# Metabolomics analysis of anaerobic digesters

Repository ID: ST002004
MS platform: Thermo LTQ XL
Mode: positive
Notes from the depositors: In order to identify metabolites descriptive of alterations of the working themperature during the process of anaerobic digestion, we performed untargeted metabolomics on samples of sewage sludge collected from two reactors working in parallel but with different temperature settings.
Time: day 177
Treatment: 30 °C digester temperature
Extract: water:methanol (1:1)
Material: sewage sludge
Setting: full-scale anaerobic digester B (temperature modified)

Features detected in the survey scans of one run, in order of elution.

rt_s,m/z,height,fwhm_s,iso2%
497,192.141,3.6e4,17,-
497,105.042,1.3e4,21,-
497,326.067,1.1e4,21,-
497,438.365,9.6e3,13,-
497,268.103,2.4e4,5,-
497,286.107,1.6e4,9,-
497,467.300,1.2e4,23,-
497,207.159,9.0e3,5,-
497,524.306,9.0e3,10,-
497,104.739,8.5e3,24,-
497,200.139,8.3e3,13,-
498,81.987,2.1e4,22,-
498,178.126,1.5e4,8,-
498,477.766,8.7e3,9,-
499,231.170,2.1e5,16,-
499,165.109,1.0e5,19,-
499,164.117,1.4e4,9,-
499,81.044,1.0e4,9,-
499,268.104,8.8e3,7,-
499,459.350,8.0e3,13,-
500,64.015,4.0e5,8,-
500,98.975,8.5e3,19,-
500,146.099,8.2e3,6,-
501,165.113,1.9e5,56,-
501,364.091,9.2e3,21,-
502,95.060,1.2e4,25,-
502,288.117,1.1e4,17,-
502,164.049,7.8e3,58,-
503,333.042,8.5e4,37,11
504,164.107,4.1e4,13,-
504,286.120,1.9e4,4,-
504,212.087,9.6e3,36,-
505,649.415,7.6e3,6,-
505,401.275,7.6e3,15,-
506,685.487,1.5e4,12,-
506,499.779,1.3e4,12,-
506,129.102,9.4e3,11,-
506,146.094,8.6e3,10,-
506,109.076,1.6e4,27,-
506,489.313,1.4e4,10,-
506,370.998,1.4e4,49,-
506,164.171,8.9e3,58,-
507,355.023,8.4e3,27,-
507,194.638,7.6e3,14,-
510,105.042,9.4e3,13,-
511,350.068,5.1e4,34,-
511,309.098,9.5e3,37,-
511,107.055,9.4e3,37,-
512,286.120,1.7e4,9,-
512,314.280,1.2e4,8,-
512,521.790,1.2e4,6,-
512,289.113,9.3e3,14,-
513,59.073,9.8e3,23,-
514,411.321,1.2e4,41,-
515,60.044,3.5e5,5,-
515,302.207,2.3e4,15,-
515,98.975,1.0e4,17,-
515,59.062,8.4e3,7,-
515,334.046,7.7e3,8,-
515,59.047,1.0e4,24,-
515,511.828,8.9e3,14,-
515,336.191,7.8e3,14,-
516,268.103,1.6e4,10,-
517,165.109,5.2e4,11,-
517,533.340,1.1e4,18,-
517,109.076,1.1e4,11,-
518,155.087,1.6e4,7,-
518,511.326,1.1e4,27,-
518,528.374,8.3e3,14,-
519,64.015,4.2e5,9,-
519,60.044,3.8e5,4,-
519,117.113,1.1e5,32,-
519,153.090,5.4e4,30,-
519,288.117,1.4e4,41,-
519,178.125,1.2e4,11,-
519,182.031,1.0e4,38,-
519,253.118,9.6e3,7,-
519,229.154,9.0e3,17,-
519,200.139,8.2e3,14,-
519,199.180,7.8e3,8,-
520,332.217,3.0e4,4,-
520,81.988,2.1e4,14,-
520,205.097,1.2e4,14,-
521,140.001,1.7e5,42,-
521,316.223,2.5e4,14,-
521,164.106,2.0e4,8,-
521,286.106,1.8e4,26,-
521,123.094,1.2e4,17,-
523,533.841,8.6e3,10,-
524,74.096,1.1e5,44,-
524,166.086,9.5e4,12,-
524,126.021,3.3e4,27,-
524,79.990,9.9e3,8,-
524,64.016,8.8e3,11,-
524,378.321,8.2e3,40,-
524,143.048,9.8e3,15,-
525,217.154,5.3e4,10,-
525,81.044,1.0e4,22,-
526,120.080,8.6e3,12,-
526,73.076,8.0e3,15,-
527,326.065,1.3e4,13,-
528,81.988,2.9e4,8,-
529,96.922,1.1e4,9,-
530,359.229,1.3e4,19,-
530,318.202,1.3e4,20,-
530,555.353,1.3e4,14,-
531,153.032,1.5e4,20,-
531,577.365,9.4e3,10,-
532,60.044,3.3e5,5,-
532,373.244,1.5e4,14,-
532,59.066,1.0e4,15,-
532,146.094,9.6e3,16,-
532,164.116,8.8e3,21,-
532,355.023,8.6e3,13,-
533,266.157,1.3e4,22,-
533,590.425,7.8e3,14,-
533,266.157,1.6e4,59,-
533,524.305,8.7e3,8,-
533,236.078,8.4e3,19,-
534,411.321,9.8e3,18,-
535,165.109,5.6e4,11,-
535,114.091,1.6e4,5,-
535,280.129,8.5e3,6,-
536,60.044,3.3e5,6,-
536,235.074,5.7e4,38,-
536,268.103,2.1e4,11,-
536,237.123,1.7e4,5,-
536,288.191,1.2e4,38,-
536,273.030,1.1e4,26,-
536,312.264,1.0e4,6,-
537,132.101,2.3e5,4,-
537,199.039,4.0e4,25,-
537,326.066,1.9e4,15,-
537,105.042,1.8e4,7,-
537,306.264,9.7e3,29,-
537,253.118,8.9e3,7,-
537,165.013,7.8e3,12,-
538,701.494,1.0e4,19,-
539,64.015,4.2e5,5,-
541,132.101,3.2e5,20,-
541,105.042,9.1e3,5,-
542,181.028,1.8e5,44,-
542,165.109,5.4e4,10,-
542,126.021,1.6e4,13,-
542,158.986,8.0e3,6,-
542,302.207,2.4e4,20,-
542,164.103,7.6e3,18,-
543,233.149,7.1e4,11,-
543,98.975,1.2e4,19,-
543,59.067,7.9e3,7,-
544,140.001,2.7e5,53,-
544,120.966,1.7e5,13,-
544,112.895,2.2e4,13,-
544,254.157,1.4e4,33,-
544,309.095,1.1e4,12,-
544,503.333,9.4e3,15,-
544,360.958,7.7e3,7,-
544,330.077,7.7e3,7,-
545,286.107,2.2e4,5,-
545,499.373,1.2e4,11,-
545,345.170,1.2e4,25,-
545,215.139,9.4e3,9,-
545,221.095,7.7e3,7,-
546,164.113,2.5e4,38,-
546,406.202,8.8e3,23,-
546,234.153,8.0e3,9,-
547,86.096,2.2e4,13,-
547,104.107,1.6e4,57,-
547,96.921,1.6e4,14,-
547,247.166,9.6e3,13,-
548,60.057,1.6e4,24,-
549,114.091,1.2e4,18,-
549,286.099,1.1e4,16,-
550,60.044,3.5e5,13,-
551,123.091,3.7e5,50,-
551,112.895,2.0e4,24,-
551,275.110,1.0e4,13,-
551,133.105,9.8e3,13,-
551,237.979,8.0e3,23,-
552,81.044,8.2e3,19,-
553,60.044,3.5e5,5,-
553,286.106,1.8e4,19,-
553,319.136,1.3e4,12,-
554,203.139,1.0e5,11,-
554,96.921,1.8e4,22,-
555,59.061,3.0e4,7,-
555,86.096,1.8e4,7,-
555,455.347,1.7e4,62,-
556,120.966,2.2e5,24,-
556,192.141,9.5e4,57,-
556,286.121,2.3e4,15,-
556,164.106,2.0e4,13,-
556,316.985,1.7e4,42,-
556,241.049,1.3e4,44,-
556,206.046,1.1e4,37,-
556,170.146,9.0e3,22,-
556,83.060,8.5e3,22,-
557,181.028,1.5e5,41,-
557,180.978,6.7e4,60,-
557,325.073,3.4e4,22,-
